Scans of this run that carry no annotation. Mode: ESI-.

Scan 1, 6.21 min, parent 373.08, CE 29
strong (>30%): 341.37
medium (5-30%): 373.37 359.35 356.36 355.43 342.36 328.63 255.25
weak (<5%): 360.51 354.42 332.46 331.30 323.22 268.33

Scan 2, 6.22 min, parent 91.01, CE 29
strong (>30%): 90.90
weak (<5%): 89.00 71.00

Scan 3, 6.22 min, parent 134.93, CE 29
strong (>30%): 90.74
medium (5-30%): 134.98
weak (<5%): 116.87

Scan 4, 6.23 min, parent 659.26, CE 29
strong (>30%): 255.16
medium (5-30%): 641.65 628.65 627.63
weak (<5%): 642.71 584.89 328.79

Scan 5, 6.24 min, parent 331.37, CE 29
strong (>30%): 313.22
medium (5-30%): 331.24 314.31

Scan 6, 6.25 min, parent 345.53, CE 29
strong (>30%): 313.25
medium (5-30%): 332.33 331.27 314.28
weak (<5%): 327.25

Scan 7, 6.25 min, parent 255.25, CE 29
strong (>30%): 255.26
medium (5-30%): 237.22
weak (<5%): 238.29 236.24 210.93 209.87

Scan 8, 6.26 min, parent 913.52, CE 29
strong (>30%): 675.29 657.16 635.10 397.26 379.19
medium (5-30%): 653.29 415.33 286.92 277.24
weak (<5%): 765.79 651.34 633.46 565.17 543.36 361.18 305.06 300.54 255.26

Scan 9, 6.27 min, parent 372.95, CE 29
strong (>30%): 341.32
medium (5-30%): 359.28 355.39 354.48 345.67 342.46 331.13 328.95 327.50 310.83 299.53
weak (<5%): 373.00 360.68 350.01 268.48 255.30 241.00 185.66

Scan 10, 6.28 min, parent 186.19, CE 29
strong (>30%): 167.98 166.84 165.90 147.94 146.93 124.94 123.92
medium (5-30%): 186.14 148.98 145.82 141.03 122.90 121.88 116.86 115.74 92.89 91.82 90.87

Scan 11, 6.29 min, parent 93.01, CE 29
strong (>30%): 92.76
weak (<5%): 89.91 73.88

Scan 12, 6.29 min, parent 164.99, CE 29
strong (>30%): 149.03 136.84 120.92
medium (5-30%): 165.06 146.97 135.84 133.90 132.92 121.91 102.84 101.74 100.97 92.76 86.82 74.79 73.75 60.73 59.82

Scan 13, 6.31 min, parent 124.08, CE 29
strong (>30%): 123.79 104.75 61.70
medium (5-30%): 105.76 103.86 92.91 91.82 90.78 79.80 79.14 59.90
weak (<5%): 107.88 106.97 96.85 94.88 94.13 80.96

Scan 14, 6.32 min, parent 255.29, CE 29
strong (>30%): 255.27
medium (5-30%): 237.27 211.91
weak (<5%): 238.30 236.25 233.16 228.78 226.09 224.76 222.62 219.20 210.88 209.93 195.05 194.30 170.81 138.89 125.96

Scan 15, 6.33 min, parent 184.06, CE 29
strong (>30%): 165.92 165.07 146.94 146.01 88.93
medium (5-30%): 140.92 140.04 138.90 132.93 131.79 123.92 121.96 120.87 119.73 92.87 91.90 90.94 89.74

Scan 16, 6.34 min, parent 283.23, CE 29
strong (>30%): 265.26 239.09
medium (5-30%): 283.02 274.87 268.82 251.08 241.26 237.38 224.53 221.00 218.78 199.15 192.60 188.89 161.04 158.11 123.20 120.61

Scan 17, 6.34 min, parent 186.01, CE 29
strong (>30%): 167.94 166.82 165.86 148.00 147.14
medium (5-30%): 154.89 140.98 134.81 124.95 123.93 122.83 121.92 116.98 115.80 92.79 91.86 90.79 89.95

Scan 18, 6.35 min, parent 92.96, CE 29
strong (>30%): 92.84
weak (<5%): 61.92 60.89 59.92

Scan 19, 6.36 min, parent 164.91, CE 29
strong (>30%): 148.82 136.90 120.95
medium (5-30%): 164.81 146.93 135.85 133.90 132.78 131.87 102.75 101.80 100.71 99.89 92.92 86.82 74.91 73.78 60.91

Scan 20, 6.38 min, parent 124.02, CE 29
strong (>30%): 123.84 104.85 79.65 61.64
medium (5-30%): 105.90 103.92 92.79 91.80 90.77 78.95 60.70 59.80
weak (<5%): 120.88 96.92 80.82

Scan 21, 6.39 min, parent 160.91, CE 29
strong (>30%): 132.77 130.88 116.76 88.86 72.87
medium (5-30%): 160.93 142.92 130.11 128.96 115.78 114.63 112.99 100.81 98.89 96.91 84.65 80.80 58.81

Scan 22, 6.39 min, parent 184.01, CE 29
strong (>30%): 165.94 164.86 146.97 145.75 88.95
medium (5-30%): 154.00 152.96 147.89 144.86 141.00 139.99 139.05 132.92 124.01 122.93 119.86 115.69 91.75

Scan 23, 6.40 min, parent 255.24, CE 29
strong (>30%): 255.25
medium (5-30%): 240.97 238.12 237.01 211.14 210.45
weak (<5%): 247.96 243.00 235.88 234.33 232.83 212.50 207.21 184.32 183.19 179.10 161.22 127.50

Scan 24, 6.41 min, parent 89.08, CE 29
strong (>30%): 88.76
medium (5-30%): 87.70

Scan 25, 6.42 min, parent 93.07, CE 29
strong (>30%): 92.74
weak (<5%): 64.04 61.96

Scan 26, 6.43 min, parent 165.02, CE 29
strong (>30%): 148.95 136.87 132.88 120.89 101.77
medium (5-30%): 164.90 146.91 135.88 133.99 132.02 117.79 102.70 100.81 92.94 91.93 75.73 74.78 73.80

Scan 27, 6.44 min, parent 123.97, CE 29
strong (>30%): 123.83 104.95 79.67 61.65
medium (5-30%): 105.85 103.86 92.67 91.79 78.85
weak (<5%): 107.90 96.79 90.65 73.81 59.64

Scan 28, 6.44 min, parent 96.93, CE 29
strong (>30%): 96.68
weak (<5%): 52.84

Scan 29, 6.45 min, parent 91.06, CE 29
strong (>30%): 90.67
weak (<5%): 89.03

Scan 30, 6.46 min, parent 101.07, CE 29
strong (>30%): 100.82
weak (<5%): 81.85 72.83 72.02

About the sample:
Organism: Nicotiana tabacum
Run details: material: leaf; strain: White Burley; method: LC-MS negative ion mode, Thermo LTQ
Dataset: M-CMV infected Nicotiana tabacum
